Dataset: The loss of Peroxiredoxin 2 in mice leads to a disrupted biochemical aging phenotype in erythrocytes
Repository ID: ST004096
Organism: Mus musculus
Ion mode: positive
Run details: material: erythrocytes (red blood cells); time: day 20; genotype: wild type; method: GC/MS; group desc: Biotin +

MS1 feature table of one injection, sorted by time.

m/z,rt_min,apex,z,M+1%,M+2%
251.1,16.17,6.7e4,-,-,-
134.2,16.17,5.9e4,-,-,-
203.3,16.18,6.0e4,-,-,-
211.3,16.18,6.3e4,1,16,-
133.0,16.19,2.4e5,-,-,-
295.1,16.19,7.6e4,-,-,-
355.1,16.20,1.8e5,1,36,28
326.1,16.20,9.2e4,-,-,-
280.0,16.20,8.4e4,-,-,-
204.0,16.20,1.0e5,-,-,-
59.1,16.20,7.9e4,-,-,-
115.0,16.20,6.1e4,-,-,-
132.1,16.20,5.9e4,-,-,-
401.1,16.21,6.7e4,-,-,-
221.9,16.21,6.1e4,-,-,-
118.9,16.22,7.7e4,-,-,-
131.1,16.22,6.3e4,-,-,-
251.1,16.22,6.1e4,-,-,-
210.1,16.22,7.5e4,-,-,-
132.6,16.22,1.4e5,-,-,-
220.2,16.22,6.8e4,-,-,-
76.9,16.23,8.9e4,-,-,-
249.2,16.23,8.5e4,-,-,-
266.1,16.23,6.1e4,-,-,-
148.1,16.24,1.2e5,-,-,-
95.6,16.24,1.1e5,-,-,-
205.1,16.24,1.6e5,-,-,-
356.1,16.25,7.8e4,-,-,-
66.2,16.25,7.8e4,-,-,-
190.1,16.25,7.1e4,-,-,-
284.2,16.25,6.0e4,-,-,-
431.1,16.26,6.5e4,-,-,-
204.3,16.26,8.1e4,-,-,-
205.9,16.27,2.3e5,-,-,-
202.9,16.27,6.2e4,-,-,-
146.5,16.28,1.7e5,-,-,-
145.1,16.28,7.4e4,-,-,-
117.1,16.28,6.0e4,-,-,-
190.6,16.29,1.3e5,-,-,-
415.1,16.29,8.6e4,-,-,-
59.2,16.29,6.5e4,-,-,-
72.0,16.29,1.0e5,-,-,-
428.9,16.29,1.0e5,-,-,-
95.2,16.29,7.5e4,-,-,-
282.7,16.29,6.7e4,-,-,-
96.4,16.29,2.0e5,-,-,-
89.0,16.29,6.2e4,-,-,-
148.5,16.30,6.0e4,-,-,-
135.0,16.30,1.1e5,-,-,-
326.5,16.31,7.5e4,-,-,-
194.1,16.31,6.8e4,-,-,-
72.1,16.32,1.3e5,-,-,-
357.1,16.32,6.9e4,1,31,-
133.1,16.32,2.5e5,-,-,-
400.9,16.32,9.2e4,-,-,-
354.7,16.32,7.8e4,-,-,-
117.0,16.32,7.5e4,-,-,-
96.9,16.32,1.0e5,-,-,-
430.0,16.32,8.8e4,-,-,-
249.0,16.33,9.7e4,-,-,-
177.1,16.33,8.3e4,-,-,-
205.9,16.35,2.1e5,-,-,-
356.1,16.35,7.5e4,-,-,-
253.1,16.35,7.0e4,-,-,-
119.1,16.36,7.2e4,-,-,-
96.2,16.36,2.0e5,-,-,-
97.2,16.36,7.0e4,-,-,-
264.7,16.37,6.8e4,-,-,-
71.1,16.37,7.9e4,-,-,-
309.5,16.37,5.9e4,-,-,-
429.2,16.37,2.0e5,-,-,-
310.5,16.37,2.0e5,-,-,-
69.1,16.37,8.0e4,-,-,-
190.2,16.37,6.6e4,-,-,-
103.2,16.37,6.3e4,-,-,-
57.3,16.37,6.1e4,-,-,-
81.0,16.38,8.5e4,-,-,-
308.8,16.38,7.0e4,-,-,-
314.2,16.38,6.8e4,-,-,-
79.0,16.38,6.7e4,-,-,-
129.1,16.38,2.3e5,1,17,-
59.1,16.38,9.1e4,-,-,-
176.7,16.38,7.7e4,-,-,-
83.1,16.38,7.0e4,-,-,-
55.2,16.38,6.4e4,-,-,-
98.1,16.38,5.9e4,-,-,-
205.1,16.39,1.3e5,-,-,-
146.3,16.39,1.1e5,-,-,-
222.2,16.39,6.5e4,-,-,-
284.1,16.39,8.4e4,-,-,-
279.3,16.39,6.7e4,-,-,-
97.2,16.39,6.3e4,-,-,-
145.1,16.39,6.0e4,-,-,-
266.1,16.39,7.6e4,-,-,-
430.4,16.39,7.6e4,-,-,-
269.1,16.39,6.7e4,-,-,-
253.2,16.39,6.0e4,-,-,-
129.2,16.40,8.1e4,-,-,-
72.1,16.40,1.3e5,-,-,-
95.0,16.40,6.2e4,-,-,-
265.1,16.41,1.3e5,-,-,-
428.8,16.41,7.2e4,-,-,-
309.4,16.42,8.1e4,-,-,-
253.1,16.42,8.4e4,-,-,-
131.1,16.42,7.4e4,-,-,-
132.6,16.43,1.4e5,-,-,-
223.2,16.43,7.1e4,-,-,-
340.6,16.43,1.5e5,-,-,-
401.2,16.43,7.1e4,-,-,-
81.1,16.43,6.9e4,-,-,-
268.1,16.43,6.6e4,-,-,-
149.2,16.44,9.0e4,-,-,-
205.3,16.44,1.6e5,-,-,-
249.1,16.44,8.9e4,-,-,-
76.5,16.44,6.1e4,-,-,-
115.0,16.44,6.0e4,-,-,-
71.7,16.45,7.9e4,-,-,-
197.2,16.45,6.9e4,-,-,-
146.4,16.45,1.2e5,-,-,-
145.2,16.45,8.4e4,-,-,-
326.2,16.46,9.2e4,-,-,-
354.8,16.46,8.8e4,-,-,-
119.1,16.46,6.5e4,-,-,-
129.2,16.46,6.0e4,-,-,-
266.3,16.46,7.0e4,-,-,-
103.0,16.47,6.1e4,-,-,-
325.8,16.47,5.9e4,-,-,-
356.3,16.47,1.0e5,-,-,-
130.9,16.47,7.3e4,-,-,-
77.1,16.47,6.9e4,-,-,-
343.0,16.47,1.3e5,-,-,-
163.0,16.47,6.3e4,-,-,-
117.0,16.48,7.7e4,-,-,-
148.1,16.49,1.1e5,-,-,-
416.3,16.49,6.3e4,-,-,-
96.0,16.49,2.6e5,-,-,-
69.1,16.49,6.2e4,-,-,-
279.5,16.50,6.4e4,-,-,-
251.1,16.50,8.0e4,-,-,-
197.3,16.50,7.1e4,-,-,-
133.9,16.50,6.3e4,-,-,-
324.5,16.51,9.3e4,-,-,-
105.0,16.51,6.5e4,-,-,-
431.1,16.51,6.5e4,-,-,-
328.0,16.51,6.3e4,-,-,-
134.1,16.51,7.2e4,-,-,-
415.1,16.52,8.5e4,1,40,-
96.8,16.52,7.1e4,-,-,-
280.0,16.52,7.0e4,-,-,-
115.1,16.52,6.1e4,-,-,-
253.1,16.52,6.0e4,-,-,-
119.0,16.52,8.7e4,-,-,-
72.2,16.53,2.1e5,-,-,-
162.1,16.53,7.1e4,-,-,-
96.2,16.54,2.1e5,-,-,-
205.0,16.54,1.5e5,-,-,-
192.1,16.54,1.1e5,-,-,-
342.8,16.54,9.8e4,-,-,-
204.1,16.54,8.1e4,-,-,-
340.5,16.55,1.1e5,-,-,-
115.3,16.55,6.2e4,-,-,-
97.1,16.56,9.7e4,-,-,-
210.0,16.56,8.0e4,-,-,-
311.4,16.57,6.3e4,-,-,-
71.9,16.57,8.2e4,-,-,-
328.1,16.57,6.0e4,-,-,-
164.9,16.57,6.2e4,-,-,-
280.3,16.58,1.0e5,-,-,-
324.3,16.58,6.8e4,-,-,-
96.7,16.59,8.2e4,-,-,-
342.1,16.59,2.3e5,-,-,-
204.5,16.59,1.2e5,-,-,-
72.3,16.60,2.4e5,-,-,-
280.0,16.60,1.1e5,-,-,-
135.1,16.60,9.7e4,-,-,-
264.9,16.61,1.1e5,-,-,-
266.1,16.61,8.1e4,-,-,-
430.2,16.61,6.5e4,-,-,-
340.4,16.61,1.3e5,-,-,-
223.1,16.61,6.7e4,-,-,-
134.2,16.62,7.8e4,-,-,-
416.2,16.62,6.9e4,-,-,-
132.7,16.62,1.7e5,-,-,-
95.7,16.63,1.6e5,-,-,-
131.1,16.63,7.5e4,-,-,-
71.1,16.63,5.9e4,-,-,-
189.1,16.63,6.7e4,-,-,-
132.2,16.63,6.6e4,-,-,-
146.7,16.64,2.3e5,-,-,-
268.2,16.64,6.3e4,-,-,-
431.2,16.64,6.2e4,-,-,-
96.4,16.64,1.9e5,-,-,-
76.9,16.64,7.1e4,-,-,-
328.4,16.64,6.5e4,-,-,-
327.3,16.65,8.8e4,-,-,-
267.3,16.65,1.1e5,-,-,-
177.1,16.65,1.1e5,-,-,-
117.1,16.66,7.0e4,-,-,-
190.1,16.66,7.4e4,-,-,-
326.5,16.67,1.2e5,-,-,-
119.0,16.67,8.5e4,-,-,-
328.1,16.67,6.2e4,-,-,-
96.0,16.67,2.4e5,-,-,-
146.5,16.67,1.9e5,-,-,-
203.1,16.67,9.0e4,-,-,-
354.5,16.67,7.9e4,-,-,-
179.1,16.69,7.5e4,-,-,-
59.2,16.69,7.3e4,-,-,-
116.5,16.69,6.1e4,-,-,-
205.2,16.69,1.4e5,-,-,-
268.2,16.69,6.3e4,-,-,-
279.5,16.69,6.8e4,-,-,-
295.3,16.69,6.3e4,-,-,-
132.6,16.70,1.4e5,-,-,-
343.1,16.70,1.3e5,-,-,-
194.2,16.71,6.5e4,-,-,-
429.2,16.71,1.7e5,1,44,-
265.2,16.71,1.2e5,-,-,-
266.2,16.71,1.0e5,-,-,-
279.9,16.71,9.4e4,-,-,-
223.0,16.71,6.3e4,-,-,-
163.0,16.72,7.6e4,-,-,-
219.0,16.72,6.3e4,-,-,-
135.2,16.73,7.6e4,-,-,-
146.1,16.73,7.5e4,-,-,-
55.1,16.73,7.1e4,-,-,-
327.1,16.74,1.5e5,-,-,-
177.0,16.74,1.1e5,-,-,-
269.2,16.74,1.1e5,-,-,-
149.1,16.74,9.0e4,-,-,-
430.1,16.74,9.0e4,-,-,-
116.9,16.74,6.8e4,-,-,-
339.7,16.75,7.9e4,-,-,-
78.0,16.75,6.6e4,-,-,-
326.5,16.76,1.7e5,-,-,-
77.1,16.76,8.9e4,-,-,-
119.0,16.76,1.1e5,1,8,-
95.3,16.76,8.0e4,-,-,-
324.6,16.76,7.2e4,-,-,-
177.3,16.76,6.7e4,-,-,-
267.1,16.77,1.7e5,-,-,-
266.0,16.77,7.7e4,-,-,-
132.3,16.77,8.2e4,-,-,-
204.5,16.78,1.2e5,-,-,-
399.1,16.78,7.3e4,1,34,-
130.8,16.78,6.3e4,-,-,-
249.1,16.78,1.0e5,-,-,-
149.1,16.78,1.0e5,-,-,-
189.3,16.78,7.1e4,-,-,-
72.4,16.79,2.2e5,-,-,-
134.0,16.79,6.9e4,-,-,-
265.1,16.79,1.7e5,-,-,-
327.9,16.79,8.0e4,-,-,-
146.3,16.80,1.0e5,-,-,-
77.2,16.80,7.7e4,-,-,-
96.1,16.80,2.7e5,-,-,-
192.2,16.80,1.1e5,-,-,-
266.5,16.81,6.7e4,-,-,-
431.1,16.81,6.4e4,-,-,-
117.1,16.81,6.2e4,-,-,-
205.4,16.81,2.2e5,-,-,-
190.6,16.81,1.4e5,-,-,-
279.3,16.82,6.5e4,-,-,-
325.9,16.83,8.5e4,-,-,-
401.1,16.83,8.2e4,-,-,-
280.2,16.84,9.7e4,-,-,-
211.2,16.84,6.3e4,-,-,-
219.1,16.85,7.6e4,-,-,-
340.5,16.85,1.8e5,-,-,-
163.1,16.85,6.1e4,-,-,-
354.9,16.86,1.2e5,-,-,-
356.2,16.86,6.8e4,-,-,-
328.1,16.86,6.7e4,-,-,-
162.7,16.86,6.5e4,-,-,-
343.1,16.86,1.3e5,1,37,-
149.1,16.87,1.2e5,-,-,-
266.2,16.87,5.9e4,-,-,-
295.2,16.87,5.9e4,-,-,-
190.4,16.87,1.6e5,-,-,-
205.0,16.87,1.2e5,-,-,-
96.9,16.87,1.0e5,-,-,-
268.2,16.87,6.8e4,-,-,-
251.0,16.87,6.2e4,-,-,-
72.2,16.88,1.6e5,-,-,-
145.2,16.88,9.1e4,-,-,-
429.6,16.88,7.2e4,-,-,-
210.1,16.88,7.1e4,-,-,-
179.0,16.88,6.3e4,-,-,-
220.6,16.89,8.5e4,-,-,-
146.3,16.89,1.0e5,-,-,-
131.0,16.89,8.3e4,-,-,-
428.6,16.89,7.1e4,-,-,-
204.3,16.89,7.8e4,-,-,-
119.2,16.89,7.6e4,-,-,-
135.1,16.91,1.0e5,-,-,-
415.8,16.91,6.6e4,-,-,-
55.1,16.91,5.9e4,-,-,-
280.3,16.91,1.1e5,-,-,-
269.1,16.91,6.1e4,-,-,-
329.0,16.91,5.9e4,-,-,-
132.5,16.91,1.2e5,-,-,-
430.2,16.91,9.5e4,-,-,-
176.4,16.91,7.3e4,-,-,-
268.1,16.91,6.8e4,-,-,-
192.1,16.92,1.4e5,-,-,-
355.8,16.92,8.4e4,-,-,-
165.1,16.92,6.2e4,-,-,-
133.1,16.93,2.1e5,-,-,-
280.4,16.94,1.3e5,-,-,-
324.8,16.94,1.1e5,-,-,-
178.9,16.94,7.4e4,-,-,-
176.1,16.95,6.2e4,-,-,-
249.1,16.96,1.1e5,-,-,-
130.9,16.96,7.4e4,-,-,-
145.0,16.96,6.3e4,-,-,-
149.0,16.96,9.2e4,1,19,-
195.1,16.96,7.3e4,-,-,-
339.9,16.96,6.6e4,-,-,-
222.0,16.96,6.2e4,-,-,-
269.1,16.96,6.0e4,-,-,-
177.0,16.97,1.0e5,-,-,-
210.1,16.97,6.8e4,-,-,-
326.6,16.97,6.6e4,-,-,-
328.0,16.98,6.8e4,-,-,-
55.1,16.98,6.8e4,-,-,-
328.6,16.98,6.7e4,-,-,-
148.1,16.99,1.4e5,-,-,-
71.9,17.00,1.0e5,-,-,-
75.1,17.00,2.1e5,-,-,-
204.9,17.00,1.1e5,-,-,-
222.3,17.00,6.1e4,-,-,-
146.4,17.01,1.3e5,-,-,-
194.1,17.01,7.7e4,-,-,-
354.7,17.02,7.3e4,-,-,-
162.9,17.02,6.8e4,-,-,-
132.2,17.02,6.7e4,-,-,-
415.1,17.03,9.6e4,1,33,-
119.1,17.03,9.0e4,-,-,-
87.4,17.03,6.8e4,-,-,-
266.9,17.03,1.0e5,-,-,-
97.2,17.03,6.3e4,-,-,-
340.3,17.04,9.2e4,-,-,-
249.1,17.04,8.8e4,-,-,-
115.0,17.04,6.5e4,-,-,-
72.4,17.05,2.2e5,-,-,-
203.5,17.05,9.6e4,-,-,-
77.2,17.05,7.3e4,-,-,-
95.2,17.05,6.7e4,-,-,-
132.4,17.05,9.6e4,-,-,-
401.0,17.06,8.8e4,-,-,-
324.4,17.06,7.5e4,-,-,-
222.0,17.06,6.2e4,-,-,-
326.0,17.06,6.6e4,-,-,-
133.1,17.07,2.4e5,-,-,-
251.1,17.07,7.8e4,-,-,-
117.1,17.07,6.2e4,-,-,-
77.1,17.08,8.8e4,-,-,-
339.5,17.08,7.1e4,-,-,-
146.4,17.09,1.3e5,-,-,-
430.1,17.09,8.3e4,-,-,-
401.1,17.09,6.8e4,1,30,-
250.2,17.09,6.7e4,-,-,-
59.3,17.09,6.2e4,-,-,-
415.1,17.09,7.8e4,-,-,-
329.1,17.09,7.2e4,-,-,-
59.1,17.10,8.7e4,-,-,-
131.3,17.10,8.3e4,-,-,-
328.0,17.10,7.0e4,-,-,-
96.4,17.10,1.3e5,-,-,-
356.2,17.10,6.1e4,-,-,-
266.2,17.11,7.1e4,-,-,-
399.0,17.11,6.1e4,-,-,-
190.2,17.11,7.9e4,-,-,-
219.2,17.11,6.9e4,-,-,-
163.0,17.11,6.6e4,-,-,-
265.1,17.12,1.6e5,-,-,-
209.9,17.12,9.6e4,-,-,-
93.2,17.12,6.7e4,-,-,-
149.3,17.13,7.2e4,-,-,-
95.5,17.13,9.6e4,-,-,-
210.1,17.14,8.4e4,-,-,-
249.0,17.14,8.0e4,-,-,-
134.3,17.14,6.7e4,-,-,-
266.4,17.14,1.2e5,-,-,-
204.5,17.15,1.0e5,-,-,-
340.1,17.15,8.6e4,-,-,-
354.7,17.15,7.5e4,-,-,-
192.2,17.16,1.2e5,-,-,-
78.0,17.16,7.8e4,-,-,-
97.1,17.16,7.7e4,-,-,-
77.1,17.16,6.1e4,-,-,-
328.1,17.16,1.2e5,-,-,-
428.3,17.17,6.2e4,-,-,-
87.0,17.17,5.9e4,-,-,-
279.4,17.18,6.0e4,-,-,-
119.1,17.18,1.1e5,-,-,-
146.3,17.18,8.9e4,-,-,-
401.0,17.18,6.4e4,-,-,-
195.1,17.18,6.2e4,-,-,-
249.3,17.18,6.1e4,-,-,-
